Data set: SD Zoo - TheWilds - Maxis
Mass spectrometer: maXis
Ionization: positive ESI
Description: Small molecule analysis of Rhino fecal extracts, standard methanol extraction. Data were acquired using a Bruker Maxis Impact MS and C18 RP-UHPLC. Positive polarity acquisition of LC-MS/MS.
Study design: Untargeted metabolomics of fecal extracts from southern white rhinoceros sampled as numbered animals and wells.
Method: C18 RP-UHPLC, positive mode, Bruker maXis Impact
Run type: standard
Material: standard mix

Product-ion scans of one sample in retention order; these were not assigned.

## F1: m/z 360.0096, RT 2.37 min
84.961	249
122.020	246
125.988	689
130.009	237
131.004	286
132.005	777
141.961	619
143.998	777
149.014	242
150.016	999
157.085	307
158.005	464
158.964	357
159.970	716
162.010	248
169.087	448
171.102	269
176.980	250
177.009	860
181.086	547
183.063	237
183.100	282
194.118	440
195.018	247
195.101	352
209.080	692
211.096	247
223.095	325
227.129	269
237.112	258
251.125	287
259.025	324
267.122	525
295.152	311
337.107	293
360.011	539

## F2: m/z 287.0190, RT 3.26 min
92.051	472
107.089	33
108.045	999
109.049	71
109.103	37
110.060	56
130.017	140
131.003	49
139.010	50
149.016	54
156.013	581
157.016	90

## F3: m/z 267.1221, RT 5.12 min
95.088	85
123.082	143
156.087	120
157.016	90
175.029	98
184.112	999
185.119	185
212.108	997
213.111	118
240.105	133
265.103	79

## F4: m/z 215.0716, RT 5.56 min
84.960	115
84.998	59
97.993	68
184.114	640
185.116	71
212.109	999
213.115	68

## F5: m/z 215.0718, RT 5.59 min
84.961	149
133.929	107
168.081	109
171.035	131
184.115	893
185.112	225
212.108	999
213.111	114

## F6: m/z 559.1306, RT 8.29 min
123.044	27
137.059	91
181.088	68
183.063	35
195.096	59
209.077	49
223.092	33
236.134	27
237.109	75
254.147	27
255.121	43
295.153	48
357.073	28
367.173	34
427.195	27
557.293	28
557.331	34
559.130	999

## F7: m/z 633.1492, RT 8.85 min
123.043	88
137.059	61
139.075	28
181.088	59
183.062	22
195.102	54
197.077	64
205.049	22
209.082	39
211.097	41
237.112	26
255.119	57
267.124	25
271.112	21
283.119	24
294.143	21
295.149	33
307.154	23
311.178	28
313.164	33
327.176	28
329.159	46
353.192	26
356.076	25
357.071	48
367.171	22
369.186	24
383.204	21
385.191	27
427.229	21
631.322	35
633.148	999

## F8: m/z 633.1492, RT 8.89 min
123.043	130
137.058	109
158.968	60
183.065	55
195.102	111
197.078	185
198.081	52
209.078	83
211.098	54
223.094	79
226.951	78
235.135	45
237.109	89
242.850	49
251.125	71
255.118	121
269.138	90
271.115	45
283.117	67
309.168	49
311.161	46
323.152	50
325.166	47
345.143	47
345.183	46
363.175	53
369.191	57
633.148	999

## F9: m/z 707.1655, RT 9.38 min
121.068	20
123.045	37
137.058	43
181.084	44
191.066	21
193.084	35
195.100	44
197.080	55
216.925	24
221.088	22
223.066	23
237.113	54
253.107	28
255.120	39
269.137	22
283.053	25
285.130	47
295.152	26
297.133	22
312.148	25
323.152	28
327.141	21
329.158	59
339.151	25
355.068	21
357.065	21
365.151	24
379.184	21
381.193	41
385.203	28
401.190	22
475.359	23
704.347	22
705.363	37
705.517	21
707.168	999

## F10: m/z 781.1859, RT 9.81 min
123.042	66
137.057	52
179.074	25
179.106	29
181.083	58
184.891	25
193.082	40
211.094	24
216.922	37
224.062	30
226.951	27
237.112	50
239.127	37
251.120	43
255.121	71
269.138	27
283.114	26
295.143	39
297.121	29
300.062	25
309.132	30
311.148	47
313.158	24
323.147	32
335.147	22
351.183	37
361.033	24
369.181	53
409.183	23
425.220	54
439.225	30
441.205	29
499.253	27
779.350	24
779.408	27
781.185	999

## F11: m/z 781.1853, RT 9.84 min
123.042	183
137.059	59
179.069	57
179.104	57
181.084	139
184.891	62
193.082	64
195.101	72
197.081	83
209.080	95
216.923	143
221.114	67
223.097	74
226.956	90
237.113	89
251.125	110
253.110	60
253.140	86
255.122	110
279.117	90
295.147	122
311.151	101
323.150	69
341.157	67
351.172	58
371.100	71
383.205	66
385.182	121
386.192	67
397.185	93
403.203	61
413.179	58
437.215	62
439.188	59
439.238	68
781.189	999

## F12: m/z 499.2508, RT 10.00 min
121.062	103
123.043	540
137.058	151
139.075	129
151.075	162
158.964	141
177.089	164
179.070	346
179.105	167
181.083	701
193.085	189
195.100	399
197.080	305
209.077	103
221.118	193
223.094	268
225.076	99
235.132	256
237.109	999
239.090	106
239.126	146
251.127	189
253.108	144
253.138	153
255.121	396
267.124	230
279.121	112
295.153	332
309.170	231
311.148	129
325.161	119
365.196	109
369.189	123
497.235	110
497.273	206
499.253	201

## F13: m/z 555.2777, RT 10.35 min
123.043	999
137.057	272
177.089	204
179.069	239
181.084	642
193.083	270
195.100	382
197.079	266
209.078	299
211.095	210
221.117	218
235.097	176
235.132	230
237.111	647
251.128	378
253.107	237
253.139	167
255.119	310
265.105	147
267.119	267
269.137	145
277.139	166
279.157	156
293.137	167
295.152	478
296.155	145
309.132	253
309.170	285
311.148	318
323.152	173
325.162	157
351.176	228
367.173	198
369.189	200
425.216	186
553.300	282

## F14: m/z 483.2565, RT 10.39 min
121.064	156
123.042	854
137.058	249
139.074	149
177.089	280
179.068	335
179.105	187
181.084	539
183.065	210
193.085	333
195.100	557
197.080	190
209.077	388
209.116	125
211.096	157
221.080	140
221.113	187
223.095	512
235.131	246
237.110	999
238.114	174
251.128	330
253.102	177
255.121	218
267.123	141
293.141	244
295.151	539
307.150	127
309.130	125
311.147	143
323.151	154
351.179	179
353.195	153
481.249	226
481.281	232
483.257	281

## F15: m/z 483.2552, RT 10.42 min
123.042	999
137.057	215
139.074	127
163.075	202
177.088	195
179.068	277
179.106	219
181.085	541
193.084	240
195.099	611
197.078	284
209.078	335
209.118	186
221.116	148
223.094	202
235.131	388
237.109	843
238.112	147
239.090	235
251.126	174
253.102	169
255.121	212
265.105	131
277.143	170
293.138	132
293.171	148
295.152	580
309.167	154
311.146	142
349.204	131
351.175	195
353.195	319
423.232	140
481.239	314
481.277	229
483.260	333

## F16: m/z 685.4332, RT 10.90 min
123.043	60
137.058	40
158.965	16
179.068	34
181.085	54
183.062	18
193.083	30
195.101	23
197.079	36
205.046	15
209.080	15
211.096	21
216.924	16
223.095	16
225.076	16
226.952	20
237.109	39
251.122	15
255.123	39
267.122	24
293.139	19
295.154	46
309.131	15
311.150	25
323.147	21
325.165	22
329.158	31
341.156	19
343.173	21
367.179	26
369.187	36
381.188	24
385.183	41
397.188	16
683.429	17
685.434	999

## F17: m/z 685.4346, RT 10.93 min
123.043	34
137.058	17
158.964	11
177.091	11
181.083	15
191.066	12
193.083	12
195.103	17
197.078	25
209.077	28
216.922	19
223.093	20
226.954	12
237.111	36
249.108	10
251.126	10
253.139	14
255.121	28
267.121	12
293.135	11
295.150	25
311.146	19
323.146	20
325.124	11
325.163	19
329.158	14
341.159	12
353.195	11
367.174	13
369.187	35
379.172	10
381.187	17
385.187	17
425.208	12
683.362	14
685.433	999

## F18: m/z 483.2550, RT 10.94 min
90.978	160
123.042	712
137.060	112
163.073	120
165.054	145
177.091	214
179.069	198
179.105	172
181.085	498
193.083	359
195.101	492
207.102	131
209.077	336
209.115	222
221.114	172
223.096	392
235.129	242
237.110	999
249.109	112
251.125	166
253.104	150
253.142	129
255.121	189
267.120	171
277.141	147
279.122	107
293.138	143
295.152	538
296.155	143
309.169	131
311.146	125
351.176	155
353.191	190
367.165	115
481.274	287
483.248	250

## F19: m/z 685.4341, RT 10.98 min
121.063	5
123.043	20
137.059	15
181.085	15
193.083	7
195.099	12
197.081	10
207.099	5
209.079	12
216.925	6
223.095	7
226.950	7
235.132	5
237.111	12
251.126	5
253.107	8
253.143	5
255.121	12
267.121	10
295.149	14
311.145	6
323.147	6
325.163	6
327.143	5
329.157	16
341.154	6
369.191	9
381.189	8
385.183	14
397.185	5
683.359	6
683.426	6
685.435	999

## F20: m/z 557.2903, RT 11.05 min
90.978	189
123.042	999
137.057	403
158.966	343
165.054	241
177.090	251
179.068	431
181.084	864
183.064	244
193.085	286
195.099	679
197.077	368
209.080	435
216.924	290
226.951	382
235.133	329
237.108	789
237.149	194
239.091	189
251.126	272
253.106	387
253.142	389
255.120	466
267.121	313
283.115	230
293.139	183
295.154	783
296.156	219
309.170	295
311.145	424
313.163	191
351.174	193
369.188	268
555.286	243
555.311	279
557.296	372

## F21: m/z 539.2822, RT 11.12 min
123.042	664
137.058	273
139.073	175
163.073	145
177.088	253
179.070	306
179.106	185
181.085	734
193.084	278
195.100	542
200.953	207
209.079	239
211.094	151
221.116	314
223.094	340
231.058	191
235.131	316
237.111	999
238.111	198
251.125	385
253.102	202
267.120	225
279.118	147
282.279	308
293.135	301
293.173	152
295.151	527
296.155	194
309.132	156
309.172	175
351.179	202
353.194	337
365.195	174
409.221	152
537.271	297
539.285	310

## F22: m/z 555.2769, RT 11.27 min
90.977	256
123.042	937
132.987	208
137.057	345
158.965	306
179.069	327
179.105	261
181.084	870
183.060	204
193.086	498
195.099	801
197.079	397
209.080	299
211.095	253
216.924	317
223.094	418
226.953	338
235.132	251
237.111	999
239.125	319
251.126	673
253.141	285
255.124	503
267.118	228
293.138	339
295.154	578
309.130	288
309.167	245
311.148	445
325.160	216
329.161	213
351.178	248
425.211	290
553.260	273
553.296	364
555.282	327

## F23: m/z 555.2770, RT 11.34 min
90.978	176
121.062	196
123.043	999
125.023	164
137.059	436
158.965	461
179.070	334
179.106	224
181.085	597
183.064	182
193.085	342
195.098	506
197.079	293
209.080	397
221.115	195
223.095	346
226.952	253
235.131	501
237.110	961
251.126	352
253.107	183
267.122	275
269.135	189
283.114	196
293.173	159
295.154	675
307.155	196
309.164	292
311.146	310
325.163	167
351.177	221
363.178	175
365.198	216
367.177	191
367.210	160
553.302	168

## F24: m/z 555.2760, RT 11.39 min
123.042	978
137.058	295
158.966	418
163.074	287
165.054	173
177.090	260
179.065	430
179.106	269
181.085	999
183.064	206
193.085	370
195.100	633
197.080	462
209.079	541
211.093	199
221.115	280
223.093	398
226.952	460
235.131	507
237.110	914
251.125	351
253.144	252
255.121	429
267.120	387
269.139	199
277.143	195
293.137	271
293.175	198
295.154	743
309.143	180
309.167	330
311.147	422
351.180	299
367.173	225
423.203	188
553.282	379

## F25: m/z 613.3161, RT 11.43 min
90.978	272
123.043	668
137.058	691
158.965	421
179.069	314
179.106	248
181.085	687
183.065	302
193.085	604
195.100	535
197.080	393
205.045	327
209.081	318
209.118	238
223.094	434
235.130	462
237.111	893
239.094	300
251.130	366
253.101	261
255.120	560
267.121	292
295.152	999
307.153	260
311.148	684
313.159	267
323.148	537
325.163	287
329.157	296
341.159	240
351.176	253
367.177	246
369.190	326
381.187	277
481.244	235
611.322	355

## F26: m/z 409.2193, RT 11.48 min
121.065	111
123.042	368
137.058	212
147.003	119
163.073	156
177.090	291
179.069	919
179.105	242
181.084	227
183.062	136
191.109	97
193.085	128
195.101	265
205.046	168
205.083	146
209.079	296
221.115	138
223.094	481
235.133	162
237.110	999
251.093	99
251.127	126
277.139	239
279.155	190
291.159	104
293.137	167
293.170	112
295.157	127
349.167	194
349.199	241
351.178	320
351.212	101
352.185	112
353.190	101
407.207	403
409.219	600

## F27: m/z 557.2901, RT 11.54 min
121.064	201
123.042	374
137.059	539
158.964	285
165.052	267
177.088	189
179.069	529
181.085	580
193.083	248
195.101	458
197.080	386
209.077	245
216.922	185
221.114	197
223.094	451
226.954	241
235.131	375
237.111	999
239.090	247
239.123	205
251.124	423
255.122	255
267.119	204
293.137	266
293.174	189
295.112	189
295.153	650
307.155	187
311.147	368
313.163	230
329.158	209
351.178	228
353.198	206
425.211	221
427.229	235
557.293	444

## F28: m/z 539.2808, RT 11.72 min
123.043	836
137.058	296
158.966	156
163.073	300
177.088	286
179.069	382
179.105	210
181.085	479
193.084	318
195.101	473
197.080	155
200.952	245
209.082	146
211.093	171
221.119	152
223.094	232
235.130	222
237.110	999
251.128	361
253.104	210
265.105	151
267.122	154
277.142	216
279.123	137
279.158	166
282.280	340
293.138	241
295.151	441
309.166	210
311.148	177
351.178	210
353.194	210
365.194	156
537.265	256
537.296	277
539.280	235

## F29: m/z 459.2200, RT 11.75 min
121.063	117
123.043	999
125.021	149
137.059	323
139.071	102
165.053	281
179.070	337
179.106	106
180.073	97
181.082	324
183.065	445
193.084	286
195.099	264
197.080	454
197.117	97
209.078	162
211.096	121
223.099	111
237.112	276
239.087	104
251.127	239
253.104	140
253.139	112
255.120	559
267.120	284
269.138	274
270.141	146
295.149	98
311.146	124
323.148	219
327.149	115
329.161	177
403.277	99
457.238	122
457.322	123
459.217	119

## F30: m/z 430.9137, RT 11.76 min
90.978	853
121.066	76
123.042	269
124.045	53
132.988	51
137.060	55
156.988	66
158.965	999
179.069	127
181.085	70
183.064	105
195.102	113
197.081	96
209.077	146
210.084	58
221.117	62
223.095	136
226.951	390
227.032	61
235.129	89
237.111	127
238.114	80
253.105	62
255.122	90
261.152	58
267.120	91
268.125	65
283.114	51
293.098	52
295.119	98
296.114	76
373.206	79
375.211	58
428.313	72
429.200	80
429.301	143
